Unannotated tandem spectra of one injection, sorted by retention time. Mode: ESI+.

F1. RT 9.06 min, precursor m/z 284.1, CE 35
  (87.1;18)
  (105.0;100)
  (238.2;2)
  (239.2;2)
  (249.0;3)
  (254.0;2)
  (265.3;6)
  (266.2;30)
  (267.0;44)

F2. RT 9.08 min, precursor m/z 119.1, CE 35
  (72.2;10)
  (73.1;100)
  (74.0;3)

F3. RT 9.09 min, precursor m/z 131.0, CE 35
  (85.0;100)
  (103.0;3)
  (113.1;4)

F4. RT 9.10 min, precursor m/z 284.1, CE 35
  (87.1;21)
  (105.0;100)
  (238.3;3)
  (248.1;4)
  (249.0;4)
  (265.6;10)
  (266.4;47)
  (267.1;25)

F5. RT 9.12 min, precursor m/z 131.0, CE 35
  (84.0;14)
  (85.0;100)
  (86.0;5)
  (103.1;3)
  (113.1;5)

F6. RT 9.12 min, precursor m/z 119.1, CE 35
  (73.1;100)

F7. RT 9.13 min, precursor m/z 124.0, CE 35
  (62.2;4)
  (63.1;5)
  (96.0;3)
  (107.1;100)

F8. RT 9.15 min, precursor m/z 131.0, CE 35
  (84.1;14)
  (85.0;100)
  (86.1;6)
  (103.0;2)
  (113.0;6)

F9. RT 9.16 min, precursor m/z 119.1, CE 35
  (73.0;100)

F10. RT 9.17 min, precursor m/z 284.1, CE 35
  (87.0;20)
  (105.1;100)
  (238.2;2)
  (248.0;2)
  (249.0;5)
  (265.5;11)
  (266.7;57)

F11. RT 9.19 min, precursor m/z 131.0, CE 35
  (84.0;14)
  (85.0;100)
  (86.0;5)
  (103.1;3)
  (113.1;5)

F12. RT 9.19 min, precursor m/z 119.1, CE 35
  (73.1;100)

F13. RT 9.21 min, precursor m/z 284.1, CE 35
  (87.1;21)
  (105.0;100)
  (247.9;2)
  (249.1;3)
  (265.6;9)
  (266.6;65)
  (275.4;3)

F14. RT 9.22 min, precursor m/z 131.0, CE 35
  (84.1;13)
  (85.0;100)
  (86.0;5)
  (103.1;3)
  (113.0;5)

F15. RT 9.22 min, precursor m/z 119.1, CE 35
  (73.0;100)

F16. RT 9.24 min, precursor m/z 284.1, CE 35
  (87.1;18)
  (105.0;100)
  (238.2;3)
  (248.2;3)
  (249.1;4)
  (265.5;6)
  (266.6;75)

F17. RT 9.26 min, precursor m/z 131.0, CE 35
  (84.2;17)
  (85.0;100)
  (86.0;5)
  (103.1;3)
  (113.0;6)

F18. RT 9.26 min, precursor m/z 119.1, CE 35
  (73.1;100)

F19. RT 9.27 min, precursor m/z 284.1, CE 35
  (87.1;23)
  (105.0;100)
  (238.2;3)
  (248.2;2)
  (249.1;4)
  (255.9;3)
  (264.7;2)
  (265.6;7)
  (266.2;20)
  (266.9;48)

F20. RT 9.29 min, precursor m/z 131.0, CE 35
  (84.0;14)
  (85.0;100)
  (86.0;6)
  (103.1;3)
  (113.0;6)

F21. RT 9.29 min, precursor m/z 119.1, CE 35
  (73.1;100)

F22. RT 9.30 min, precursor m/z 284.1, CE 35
  (87.1;19)
  (105.0;100)
  (238.3;2)
  (239.1;3)
  (249.0;4)
  (265.9;19)
  (266.7;50)

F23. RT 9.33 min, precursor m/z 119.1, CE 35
  (73.1;100)

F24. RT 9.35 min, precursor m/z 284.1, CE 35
  (87.0;21)
  (105.0;100)
  (122.0;2)
  (238.1;2)
  (239.2;2)
  (248.1;3)
  (249.1;5)
  (265.2;6)
  (266.2;28)
  (266.8;37)

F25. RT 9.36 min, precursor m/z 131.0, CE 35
  (84.0;15)
  (85.0;100)
  (86.1;6)
  (103.1;3)
  (113.0;5)

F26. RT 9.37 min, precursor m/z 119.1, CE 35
  (73.1;100)

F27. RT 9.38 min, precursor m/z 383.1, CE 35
  (135.0;100)
  (177.1;18)
  (297.2;14)
  (307.1;11)
  (321.2;6)
  (325.2;8)
  (329.2;11)
  (337.1;9)
  (347.1;57)
  (365.2;90)

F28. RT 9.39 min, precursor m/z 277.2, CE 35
  (101.1;100)
  (130.5;2)
  (131.1;15)
  (148.1;5)
  (149.1;94)
  (169.0;2)
  (187.2;6)
  (231.2;3)
  (249.2;3)
  (259.2;34)

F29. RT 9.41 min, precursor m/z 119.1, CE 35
  (73.0;100)

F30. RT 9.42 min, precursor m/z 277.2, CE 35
  (101.1;100)
  (131.1;16)
  (148.3;8)
  (149.0;94)
  (187.1;6)
  (231.1;2)
  (259.1;28)

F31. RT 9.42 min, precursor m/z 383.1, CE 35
  (135.1;100)
  (177.1;27)
  (297.1;16)
  (307.2;12)
  (321.2;6)
  (325.1;9)
  (329.2;13)
  (337.0;6)
  (347.1;60)
  (365.2;97)

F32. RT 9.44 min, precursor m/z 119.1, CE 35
  (73.0;100)

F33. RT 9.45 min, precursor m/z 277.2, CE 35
  (101.2;100)
  (131.1;16)
  (148.3;6)
  (149.1;97)
  (187.0;4)
  (231.1;3)
  (249.0;3)
  (259.1;28)

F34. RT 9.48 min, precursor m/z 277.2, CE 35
  (101.1;100)
  (131.1;17)
  (148.3;7)
  (149.1;96)
  (187.1;4)
  (231.1;2)
  (249.2;2)
  (259.2;28)

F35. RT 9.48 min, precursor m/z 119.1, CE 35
  (73.0;100)

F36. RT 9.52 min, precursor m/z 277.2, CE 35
  (101.1;100)
  (131.1;16)
  (148.1;5)
  (149.1;93)
  (187.2;2)
  (231.1;2)
  (259.2;27)

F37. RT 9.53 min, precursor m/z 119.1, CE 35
  (73.0;100)

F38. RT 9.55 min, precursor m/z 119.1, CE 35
  (73.0;100)

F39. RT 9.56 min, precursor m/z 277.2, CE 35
  (101.1;100)
  (131.1;14)
  (148.2;7)
  (149.1;91)
  (187.2;3)
  (231.2;2)
  (259.2;26)

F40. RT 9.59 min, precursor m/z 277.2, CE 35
  (100.3;9)
  (101.1;99)
  (102.2;6)
  (131.0;19)
  (148.2;24)
  (149.0;100)
  (204.9;10)
  (258.2;9)
  (259.2;25)
  (260.1;6)

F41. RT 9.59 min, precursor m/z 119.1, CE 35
  (73.0;100)

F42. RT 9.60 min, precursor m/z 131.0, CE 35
  (85.0;100)
  (103.0;4)
  (113.0;4)

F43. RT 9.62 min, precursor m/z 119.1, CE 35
  (72.2;9)
  (73.0;100)
  (74.0;3)

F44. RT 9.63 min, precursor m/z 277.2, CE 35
  (101.1;96)
  (131.1;17)
  (149.0;100)
  (187.1;3)
  (259.1;23)

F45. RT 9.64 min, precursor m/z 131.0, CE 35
  (85.0;100)
  (103.1;3)
  (113.0;5)

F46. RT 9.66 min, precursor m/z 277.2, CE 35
  (100.3;6)
  (101.1;95)
  (102.2;6)
  (131.1;19)
  (148.1;25)
  (149.1;100)
  (150.1;5)
  (205.0;5)
  (259.1;26)
  (260.1;5)

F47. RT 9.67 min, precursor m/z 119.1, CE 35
  (73.1;100)

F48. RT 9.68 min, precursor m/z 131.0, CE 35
  (85.0;100)
  (103.0;3)
  (113.0;5)

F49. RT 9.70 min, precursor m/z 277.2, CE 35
  (100.3;8)
  (101.1;96)
  (102.2;6)
  (131.0;20)
  (148.2;24)
  (149.1;100)
  (204.9;7)
  (258.1;5)
  (259.2;28)
  (260.1;6)

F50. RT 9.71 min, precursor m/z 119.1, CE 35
  (73.0;100)

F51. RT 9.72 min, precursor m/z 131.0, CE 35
  (85.0;100)
  (103.1;4)
  (113.0;5)

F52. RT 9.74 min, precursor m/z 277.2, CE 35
  (100.4;9)
  (101.1;98)
  (102.2;7)
  (131.1;19)
  (148.1;27)
  (149.1;100)
  (150.2;5)
  (204.9;9)
  (259.1;26)
  (260.1;7)

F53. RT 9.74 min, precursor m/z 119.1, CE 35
  (73.0;100)
  (101.0;2)

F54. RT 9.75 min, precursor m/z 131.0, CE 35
  (85.0;100)
  (103.0;4)
  (113.1;5)

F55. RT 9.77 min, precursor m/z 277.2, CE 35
  (100.2;7)
  (101.1;89)
  (102.1;8)
  (131.1;20)
  (148.0;21)
  (149.0;100)
  (204.9;11)
  (258.2;7)
  (259.1;24)
  (260.2;6)

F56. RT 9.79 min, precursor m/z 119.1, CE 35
  (73.0;100)
  (101.0;3)

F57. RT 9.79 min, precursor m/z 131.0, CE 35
  (85.0;100)
  (103.1;4)
  (113.0;4)

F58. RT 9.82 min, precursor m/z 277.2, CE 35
  (101.1;100)
  (131.1;18)
  (148.3;10)
  (149.1;88)
  (187.2;2)
  (259.1;24)

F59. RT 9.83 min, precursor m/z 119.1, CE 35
  (73.1;100)
  (74.9;3)
  (101.0;3)

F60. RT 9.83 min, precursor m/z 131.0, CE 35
  (85.0;100)
  (103.0;4)
  (113.1;5)

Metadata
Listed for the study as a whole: Physcomitrium patens, blank sample
Mass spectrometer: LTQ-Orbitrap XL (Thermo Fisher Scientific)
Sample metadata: tissue: gametophore; strain: Gransden; treatment: 15N treatment; organism: Physcomitrium patens
Dataset: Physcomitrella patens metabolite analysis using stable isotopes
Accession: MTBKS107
